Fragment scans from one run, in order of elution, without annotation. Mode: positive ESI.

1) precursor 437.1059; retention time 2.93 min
low [≤ 8 %]: 125.0881 157.0098 180.0440 187.0308 188.0342 198.0569 205.0499 215.1321 231.9944 300.0623 307.0663 318.0285 318.0500 337.0438 357.0486 392.1475
mid [8–33 %]: 108.0428 124.0868 186.0333 213.1134 280.0939 281.0891 298.0672 317.0353 336.0536 354.0631 372.0741 373.0723
high [> 33 %]: 156.0113 204.0441 279.0902 335.0485 353.0587 371.0699

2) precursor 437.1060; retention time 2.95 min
low [≤ 8 %]: 125.0882 180.0456 198.0556 205.0447 281.0914 303.0727 307.0694 318.0423 337.0461 339.0440 354.0652 357.0537 373.0617 392.1485
mid [8–33 %]: 108.0432 186.0324 213.1135 280.0943 298.0661 336.0488 372.0731
high [> 33 %]: 124.0866 156.0110 204.0423 279.0909 317.0353 335.0494 353.0577 371.0701

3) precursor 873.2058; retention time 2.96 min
low [≤ 8 %]: 281.0934 302.0771 353.0650 371.0683 596.1268 632.1505 633.1462
mid [8–33 %]: 279.0910 335.0492 465.0858 466.0898 614.1317 615.1401 631.1428 635.1130 653.1207
high [> 33 %]: 301.0714 323.0553 595.1196 613.1338

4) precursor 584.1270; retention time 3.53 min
low [≤ 8 %]: 379.0837 391.0790 399.0376 407.0722 409.0840 423.0411 427.0978 429.0421 431.0718 441.0497 461.0840 472.0655 480.0998 481.1100 493.1114 498.1042 501.0702 509.1050 511.1221 521.1126 533.1053 534.1022 543.0767 558.0147
mid [8–33 %]: 411.0384 437.0809 449.0848 467.0966 471.0617 479.0966 497.1038 527.1108 551.1143 552.1159 570.1267
high [> 33 %]: 569.1266

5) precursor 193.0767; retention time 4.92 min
high [> 33 %]: 95.0612 96.0682 107.0503 123.0785 135.0444 136.0409

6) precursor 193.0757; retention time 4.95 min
mid [8–33 %]: 97.0718 107.0481 124.0812 135.0482 183.0777
high [> 33 %]: 95.0597 96.0681 123.0794

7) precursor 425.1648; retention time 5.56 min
low [≤ 8 %]: 122.0729 125.0892 181.0880 182.0935 187.0356 197.0964 197.1161 198.1282 205.0455 210.0897 228.0988 241.1418 243.1217 256.0919 317.1784 319.1899 359.1859
mid [8–33 %]: 186.0319 225.1091 238.1212 239.1293 240.1365 242.1179 255.1197 271.1163
high [> 33 %]: 124.0866 195.1042 196.1118 204.0429 224.1060 254.1165 255.0881 270.1117 425.1641

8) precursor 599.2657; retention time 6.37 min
low [≤ 8 %]: 313.1294 599.2574
mid [8–33 %]: 142.9379 312.1292
high [> 33 %]: 311.1264

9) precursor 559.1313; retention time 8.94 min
low [≤ 8 %]: 225.0624 299.0663 300.0593 301.0641 355.0742 358.0720
mid [8–33 %]: 223.0623 357.0683
high [> 33 %]: 559.1302

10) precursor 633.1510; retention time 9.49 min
low [≤ 8 %]: 73.0453 223.0635 224.0621 225.0580 286.0103 287.0082 299.0610 301.0592 355.0700 358.0566 359.0304 360.0262
mid [8–33 %]: 356.0697 357.0680
high [> 33 %]: 633.1487

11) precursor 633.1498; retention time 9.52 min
low [≤ 8 %]: 224.0627 225.0391 225.0602 282.0559 285.0091 287.0120 299.0571 300.0645 301.0646 302.0569 355.0670 358.0652 372.1039 373.0973
mid [8–33 %]: 223.0635 356.0691 357.0685
high [> 33 %]: 633.1506

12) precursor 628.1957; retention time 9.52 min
low [≤ 8 %]: 147.0634 167.0559 224.0645 226.0428 227.0419 268.0054 282.0544 286.0093 297.0848 301.0590 361.0190 373.0862 430.0865 625.0281
mid [8–33 %]: 225.0420 267.0027 281.0510 285.0101 300.0649 341.0208 356.0701 357.0703 359.0264 371.1012 429.0858
high [> 33 %]: 223.0640 299.0638 355.0697

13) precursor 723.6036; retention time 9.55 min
low [≤ 8 %]: 723.4882
high [> 33 %]: 723.6017

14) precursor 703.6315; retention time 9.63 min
low [≤ 8 %]: 386.3357 402.3567 603.5269 666.6045 667.5992 682.5997
mid [8–33 %]: 184.0709 385.3294 401.3548 665.5988
high [> 33 %]: 384.3244 703.6348

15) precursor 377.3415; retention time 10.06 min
mid [8–33 %]: 111.0447
high [> 33 %]: 377.3399

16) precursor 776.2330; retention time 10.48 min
low [≤ 8 %]: 73.0475 147.0658 167.0590 342.0202 358.0691 373.0855 415.0387 430.0842 431.0839 446.1194 503.1028 604.5479 634.5834
mid [8–33 %]: 224.0603 225.0574 266.9995 281.0510 285.0114 297.0833 300.0646 341.0211 357.0659 360.0320 361.0257 372.1040 429.0876 445.1185 603.5432 633.5804
high [> 33 %]: 184.0737 223.0630 299.0629 355.0707 356.0687 359.0292 371.1002

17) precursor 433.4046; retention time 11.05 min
low [≤ 8 %]: 85.1024
mid [8–33 %]: 111.0433
high [> 33 %]: 433.4045

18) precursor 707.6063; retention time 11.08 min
low [≤ 8 %]: 705.4793
mid [8–33 %]: 705.5879
high [> 33 %]: 707.6057

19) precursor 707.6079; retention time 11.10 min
mid [8–33 %]: 705.5895
high [> 33 %]: 707.6047

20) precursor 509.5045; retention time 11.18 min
low [≤ 8 %]: 256.2613 272.2750 327.3345 509.5081
mid [8–33 %]: 226.2167 253.2658 255.2510 271.2723 281.2961 283.2803 299.3046 300.3123 310.3106 311.3125
high [> 33 %]: 254.2486 282.2773

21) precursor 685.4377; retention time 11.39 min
low [≤ 8 %]: 683.5497
high [> 33 %]: 685.4353

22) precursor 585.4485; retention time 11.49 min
low [≤ 8 %]: 123.0418 529.3896 558.0100
high [> 33 %]: 585.4495

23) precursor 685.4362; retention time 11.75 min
high [> 33 %]: 685.4366

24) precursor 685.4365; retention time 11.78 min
high [> 33 %]: 685.4366

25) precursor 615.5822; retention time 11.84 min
low [≤ 8 %]: 613.5464
high [> 33 %]: 615.5814

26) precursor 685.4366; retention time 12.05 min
low [≤ 8 %]: 90.9748
mid [8–33 %]: 616.4995
high [> 33 %]: 615.4962 685.4362

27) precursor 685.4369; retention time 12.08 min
low [≤ 8 %]: 313.2742 618.5175
mid [8–33 %]: 617.4958
high [> 33 %]: 615.4948 616.4985 685.4338

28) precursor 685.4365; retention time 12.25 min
low [≤ 8 %]: 215.9977 683.4288
high [> 33 %]: 685.4371

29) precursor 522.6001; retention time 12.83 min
low [≤ 8 %]: 270.2754 270.3135 381.3260
mid [8–33 %]: 283.2603
high [> 33 %]: 522.5973

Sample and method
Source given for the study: food metagenome
Mass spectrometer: maXis
Material: durum wheat
Method: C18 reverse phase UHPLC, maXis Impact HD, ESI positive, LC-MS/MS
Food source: plant
Extract: ethanol-water (19:1)
Data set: GFOP - Food - Italy - Italy plate1
Tags: food, Italy
